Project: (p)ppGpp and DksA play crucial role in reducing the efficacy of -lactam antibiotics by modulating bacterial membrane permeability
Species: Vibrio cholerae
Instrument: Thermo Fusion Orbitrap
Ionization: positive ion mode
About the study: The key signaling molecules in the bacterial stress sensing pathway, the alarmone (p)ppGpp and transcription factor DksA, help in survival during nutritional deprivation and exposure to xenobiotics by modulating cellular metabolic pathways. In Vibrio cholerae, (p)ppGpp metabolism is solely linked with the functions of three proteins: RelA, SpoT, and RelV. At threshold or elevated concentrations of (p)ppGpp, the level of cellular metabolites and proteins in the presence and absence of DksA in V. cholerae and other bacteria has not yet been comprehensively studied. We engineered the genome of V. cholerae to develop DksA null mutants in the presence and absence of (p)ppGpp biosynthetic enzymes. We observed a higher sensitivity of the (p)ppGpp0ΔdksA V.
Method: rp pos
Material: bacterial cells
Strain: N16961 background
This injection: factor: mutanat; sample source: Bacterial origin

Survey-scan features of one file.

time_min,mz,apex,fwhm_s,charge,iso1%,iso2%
11.10,352.3212,3.6e4,9,-,-,-
11.10,695.5306,2.9e4,25,-,-,-
11.10,235.2057,2.4e4,9,-,-,-
11.10,382.4408,2.1e4,7,-,-,-
11.10,373.7628,1.8e4,20,-,-,-
11.10,647.4650,1.8e4,25,-,-,-
11.10,351.2169,1.6e4,20,-,-,-
11.10,397.1723,1.1e4,9,-,-,-
11.10,797.5306,1.0e4,16,-,-,-
11.10,372.1661,7.7e3,12,-,-,-
11.10,167.1067,6.8e3,12,-,-,-
11.10,89.0598,6.2e3,25,-,-,-
11.13,365.7388,3.8e4,18,2,43,-
11.13,610.5401,3.1e4,20,1,37,-
11.13,567.4987,2.5e4,21,1,38,-
11.13,372.2932,1.8e4,20,-,-,-
11.13,752.5214,1.7e4,25,-,-,-
11.13,648.4688,1.4e4,16,-,-,-
11.13,781.5281,1.1e4,11,-,-,-
11.13,846.5265,9.8e3,36,-,-,-
11.13,820.5992,9.2e3,12,-,-,-
11.13,757.4324,8.5e3,11,-,-,-
11.13,984.6653,8.1e3,16,-,-,-
11.13,563.5033,7.5e3,12,-,-,-
11.13,669.4469,7.2e3,9,-,-,-
11.16,693.4766,3.5e4,14,-,-,-
11.16,615.4965,2.6e4,12,1,39,-
11.16,292.2847,2.4e4,11,-,-,-
11.16,321.3153,2.0e4,7,-,-,-
11.16,422.2947,1.8e4,7,-,-,-
11.16,740.5362,1.6e4,23,-,-,-
11.16,776.5730,1.3e4,12,-,-,-
11.16,421.7945,1.3e4,12,-,-,-
11.16,671.4957,1.3e4,12,-,-,-
11.16,821.5285,1.2e4,14,-,-,-
11.16,699.5943,1.1e4,23,-,-,-
11.16,273.2213,1.0e4,32,-,-,-
11.16,770.5019,1.0e4,16,-,-,-
11.16,531.4076,8.5e3,32,-,-,-
11.16,604.4422,8.2e3,7,-,-,-
